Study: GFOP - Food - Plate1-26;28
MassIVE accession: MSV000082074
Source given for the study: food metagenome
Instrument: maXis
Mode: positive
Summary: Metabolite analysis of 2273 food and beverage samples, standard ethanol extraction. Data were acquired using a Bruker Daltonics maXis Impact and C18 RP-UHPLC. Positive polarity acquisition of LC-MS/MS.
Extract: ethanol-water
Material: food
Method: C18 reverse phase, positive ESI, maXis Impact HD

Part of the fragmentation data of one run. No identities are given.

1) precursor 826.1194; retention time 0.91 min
188.0708,0.251
205.0973,0.129
622.0290,1.000
623.0325,0.135

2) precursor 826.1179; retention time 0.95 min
188.0706,0.313
203.0524,0.053
205.0977,0.114
622.0295,1.000
623.0307,0.150

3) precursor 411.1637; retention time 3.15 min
409.1801,0.184
411.1635,1.000

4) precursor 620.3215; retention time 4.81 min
331.9537,0.106
393.9705,0.198
413.9774,0.132
415.9715,0.118
455.9879,0.161
475.9946,0.215
477.9895,0.377
540.0060,1.000
541.0065,0.098
558.0158,0.371

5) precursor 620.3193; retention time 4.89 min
223.1329,0.162
293.2114,0.181
393.9714,0.243
413.9767,0.132
415.9734,0.168
455.9866,0.183
475.9942,0.254
477.9903,0.409
540.0059,1.000
558.0166,0.333

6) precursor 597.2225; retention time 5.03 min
121.0658,0.390
135.0434,0.132
163.0381,0.428
187.0395,0.167
297.0759,1.000
298.0802,0.165
300.1227,0.300
434.1602,0.705
435.1638,0.181
597.2224,0.206

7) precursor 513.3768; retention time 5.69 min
100.1120,0.041
117.1392,0.059
143.1170,1.000
144.1206,0.076
203.1741,0.138
285.2291,0.712
286.2298,0.114
311.2070,0.151
345.2910,0.043
371.2680,0.057

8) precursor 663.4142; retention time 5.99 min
281.1419,0.040
351.1844,1.000
352.1878,0.194
369.1954,0.141
663.4136,0.061

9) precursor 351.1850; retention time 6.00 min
127.0078,0.046
263.1320,0.193
264.1271,0.054
279.1234,0.055
281.1424,1.000
282.1474,0.176
297.1348,0.085
299.1523,0.122
333.1740,0.132
351.1840,0.660

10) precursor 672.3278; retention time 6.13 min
104.1079,1.000
105.1121,0.107
184.0737,0.612
258.1094,0.403
320.0660,0.355
335.2609,0.121
338.0756,0.393
339.0816,0.082
654.3228,0.135
672.3262,0.991

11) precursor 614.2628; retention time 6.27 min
176.9942,0.128
265.0109,0.130
283.0184,0.575
335.2583,0.855
357.0606,0.128
437.2010,1.000
438.2082,0.116
455.2178,0.288
471.1823,0.141
599.2546,0.093

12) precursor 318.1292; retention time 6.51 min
136.9306,1.000
154.9416,0.833
172.9520,0.598
190.9638,0.346
192.9570,0.351
210.9670,0.306
228.9781,0.340
246.9907,0.154
255.0398,0.228
298.9845,0.142

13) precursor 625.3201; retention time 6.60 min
445.2565,0.077
463.2667,0.087
477.9900,0.054
540.0057,0.133
558.0168,0.042
622.0290,1.000
623.0316,0.279
625.3201,0.150

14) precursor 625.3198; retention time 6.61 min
463.2670,0.084
477.9886,0.052
540.0047,0.123
558.0168,0.055
622.0291,1.000
623.0319,0.274
625.3204,0.106

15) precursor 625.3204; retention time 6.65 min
477.9891,0.051
540.0059,0.120
558.0168,0.048
622.0289,1.000
623.0316,0.272
625.3188,0.052

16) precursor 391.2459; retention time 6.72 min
110.0725,0.119
156.0776,0.108
391.2463,1.000

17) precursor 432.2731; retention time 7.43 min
148.0602,0.054
152.0318,0.064
170.0429,0.128
319.1916,0.045
337.2064,0.077
362.2365,0.031
386.2411,0.080
387.2406,0.032
404.2482,0.053
432.2729,1.000

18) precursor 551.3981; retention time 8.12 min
131.0019,0.141
149.0125,0.167
197.1209,0.357
206.1243,0.177
243.1443,0.159
319.1960,0.132
337.2053,0.538
369.3383,0.580
374.2591,1.000
374.7608,0.399

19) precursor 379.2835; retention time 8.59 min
339.2226,0.120
340.2235,0.048
357.2336,0.058
379.2846,1.000

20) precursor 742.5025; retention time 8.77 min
184.0743,1.000
185.0759,0.065
308.2964,0.069
328.1176,0.179
339.2925,0.089
603.5368,0.170
604.5430,0.055
742.5054,0.468

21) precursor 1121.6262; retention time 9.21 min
335.2586,0.013
843.4228,0.017
1121.6265,1.000

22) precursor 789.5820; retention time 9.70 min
183.0430,0.052
184.0741,0.248
265.2538,0.117
339.2899,0.068
601.5212,0.104
602.5267,0.058
603.5376,1.000
604.5412,0.440
605.5458,0.096

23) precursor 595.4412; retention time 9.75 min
107.0891,0.042
184.0771,0.066
315.1938,0.092
317.2097,0.133
593.4191,0.106
595.4372,1.000

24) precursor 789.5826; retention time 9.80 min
183.0424,0.047
184.0739,0.196
265.2545,0.078
339.2910,0.072
601.5223,0.126
602.5255,0.047
603.5380,1.000
604.5410,0.414
605.5457,0.103

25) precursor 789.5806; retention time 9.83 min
183.0430,0.059
184.0741,0.213
265.2552,0.110
339.2912,0.075
601.5211,0.106
602.5276,0.053
603.5387,1.000
604.5406,0.373
605.5463,0.086

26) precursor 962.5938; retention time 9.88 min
681.3510,0.046
682.3535,0.016
683.3606,0.078
684.3692,0.018
800.5435,0.009
962.5922,1.000

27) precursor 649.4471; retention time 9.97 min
137.1314,0.031
315.1960,0.056
316.1966,0.030
317.2120,0.050
337.2754,0.061
373.2329,0.028
647.5353,0.033
649.4473,1.000

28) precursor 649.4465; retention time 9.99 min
257.1900,0.022
315.1964,0.063
335.2596,0.037
337.2739,0.027
359.0350,0.029
371.2170,0.030
647.4821,0.035
649.4480,1.000

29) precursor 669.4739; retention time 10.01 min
239.0953,0.150
359.0291,0.375
360.0305,0.146
429.2625,0.299
540.3815,0.269
581.3845,1.000
582.3890,0.407
651.4632,0.282
652.4666,0.182
669.4711,0.589

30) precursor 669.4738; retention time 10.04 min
333.2052,0.190
429.2637,0.081
540.3798,0.078
541.3542,0.262
542.3582,0.088
581.3836,0.276
582.3888,0.080
651.4666,0.070
667.4594,0.137
669.4714,1.000

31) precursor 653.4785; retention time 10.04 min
319.2286,0.053
320.2349,0.012
335.2617,0.016
375.2497,0.026
650.4478,0.112
651.4645,0.154
653.4773,1.000

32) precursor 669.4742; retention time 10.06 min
333.2053,0.106
389.2312,0.050
431.2780,0.097
531.3671,0.049
541.3530,0.433
542.3572,0.117
543.3649,0.052
583.3988,0.060
651.4622,0.091
669.4741,1.000

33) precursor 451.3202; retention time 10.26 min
151.0761,0.131
187.0373,1.000
188.0426,0.072
416.3682,0.106
451.3219,0.102

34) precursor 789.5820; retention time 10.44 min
183.0438,0.061
184.0744,0.076
265.2546,0.095
339.2911,0.065
601.5237,0.259
602.5278,0.141
603.5388,1.000
604.5419,0.433
605.5466,0.087

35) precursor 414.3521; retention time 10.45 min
150.0694,0.237
151.0761,1.000
152.0796,0.125
177.0914,0.063
191.1085,0.171
414.3541,0.132

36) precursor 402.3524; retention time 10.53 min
136.0525,0.401
137.0602,1.000
138.0672,0.344
149.0592,0.080
150.0684,0.198
151.0702,0.060
163.0748,0.123
177.0920,0.810
178.0975,0.116
402.3506,0.636

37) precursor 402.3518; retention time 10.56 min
121.0661,0.060
136.0526,0.366
137.0605,1.000
138.0678,0.461
150.0682,0.136
163.0747,0.087
177.0923,0.731
178.0955,0.056
191.1087,0.064
402.3514,0.424

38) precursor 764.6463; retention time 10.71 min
184.0756,0.240
500.3976,0.368
501.3972,0.092
575.5118,0.075
576.5099,0.116
577.5219,1.000
578.5284,0.377
579.5316,0.098
595.4734,0.166
764.6449,1.000

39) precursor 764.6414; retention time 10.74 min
184.0745,0.180
313.2769,0.068
500.3990,0.374
501.4040,0.128
575.5112,0.098
576.5093,0.127
577.5223,0.921
578.5245,0.418
595.4794,0.130
764.6432,1.000

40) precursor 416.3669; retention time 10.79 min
150.0686,0.159
151.0764,1.000
152.0813,0.151
177.0922,0.092
191.1080,0.182
416.3676,0.241

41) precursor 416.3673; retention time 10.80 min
150.0684,0.158
151.0763,1.000
152.0810,0.140
177.0919,0.082
191.1077,0.170
416.3678,0.228

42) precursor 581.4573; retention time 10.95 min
301.2164,0.096
303.2310,0.055
304.2658,0.273
306.2810,0.520
307.2858,0.093
322.2763,0.039
324.2932,0.128
325.2979,0.032
578.5279,0.063
581.4579,1.000

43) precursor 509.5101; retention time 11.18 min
144.0817,0.983
145.0845,0.096
226.2181,0.478
253.2658,0.133
254.2489,0.997
255.2552,0.144
282.2813,1.000
283.2832,0.302
299.3068,0.080
310.3140,0.307

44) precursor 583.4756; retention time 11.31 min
303.2366,0.091
304.2354,0.038
306.2812,0.304
307.2868,0.091
324.2899,0.056
558.0269,0.048
583.4761,1.000

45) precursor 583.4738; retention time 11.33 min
306.2821,1.000
307.2840,0.136
324.2927,0.205
583.4824,0.090

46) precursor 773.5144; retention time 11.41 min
170.9789,0.028
184.0772,0.028
325.2189,0.025
327.2314,0.112
469.2725,0.127
491.2554,0.116
601.5261,0.023
603.5410,0.075
771.4978,0.279
773.5136,1.000

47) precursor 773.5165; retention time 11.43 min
170.9809,0.037
184.0728,0.041
325.2165,0.055
327.2317,0.117
469.2698,0.104
470.2769,0.028
491.2555,0.101
603.5389,0.049
771.4991,0.320
773.5148,1.000

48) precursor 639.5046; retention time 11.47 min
149.1384,0.033
263.2481,0.035
283.2682,0.095
284.2712,0.053
311.2957,0.087
312.3041,0.041
337.2769,0.033
341.3139,0.039
342.3162,0.039
639.5010,1.000

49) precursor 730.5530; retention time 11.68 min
135.1196,0.072
183.0437,0.102
265.2570,0.155
339.2936,0.131
601.5261,0.161
602.5282,0.099
603.5414,1.000
604.5443,0.443
605.5461,0.095
686.4448,0.051

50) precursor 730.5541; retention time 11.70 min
148.9992,0.054
183.0430,0.111
265.2558,0.115
339.2926,0.130
601.5253,0.174
602.5270,0.089
603.5414,1.000
604.5446,0.356
605.5510,0.092
686.4514,0.046

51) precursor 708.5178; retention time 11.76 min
439.2069,0.087
495.2714,0.649
496.2768,0.208
551.3322,1.000
552.3378,0.335
607.3984,0.820
608.4001,0.457
639.5089,0.104
663.4604,0.785
664.4618,0.364

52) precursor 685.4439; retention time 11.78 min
685.4437,1.000

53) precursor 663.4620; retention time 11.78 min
383.1456,0.064
439.2061,0.298
440.2137,0.071
495.2721,1.000
496.2769,0.305
551.3354,0.794
552.3400,0.323
607.3975,0.425
608.4025,0.163
663.4603,0.196

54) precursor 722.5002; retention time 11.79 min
148.9993,0.125
495.2719,0.151
551.3351,0.150
552.3396,0.051
599.5062,0.052
607.3972,0.164
608.4030,0.064
663.4603,0.118
685.4441,1.000
686.4464,0.256

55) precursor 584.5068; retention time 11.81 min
301.2146,0.054
303.2297,0.037
306.2859,0.020
308.2975,0.032
325.2195,0.071
328.2627,0.019
581.4595,0.033
582.4595,0.039
584.5095,1.000

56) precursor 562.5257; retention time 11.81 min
245.2305,0.104
282.2820,1.000
283.2845,0.236
300.2921,0.283
306.2830,0.820
307.2844,0.216
324.2919,0.161
559.4782,0.102
559.5237,0.288
560.5287,0.168

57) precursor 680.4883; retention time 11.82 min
383.1491,0.229
439.2045,0.399
495.2713,0.972
496.2743,0.389
551.3382,0.763
552.3367,0.323
607.3958,1.000
608.4065,0.438
663.4614,0.425
664.4620,0.438

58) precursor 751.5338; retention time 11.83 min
148.9990,1.000
167.0092,0.068
469.2733,0.145
603.5410,0.297
604.5444,0.138
623.5088,0.088
625.5226,0.493
626.5276,0.223
749.5166,0.117
751.5322,0.821

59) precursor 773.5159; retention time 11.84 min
170.9819,0.046
325.2168,0.020
327.2314,0.113
328.2349,0.017
469.2747,0.073
470.2760,0.027
491.2563,0.117
492.2594,0.042
771.4993,0.168
773.5162,1.000

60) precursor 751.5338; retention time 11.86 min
148.9990,1.000
167.0095,0.061
469.2738,0.143
603.5418,0.280
604.5428,0.118
623.5067,0.077
625.5242,0.492
626.5282,0.223
749.5184,0.102
751.5329,0.645
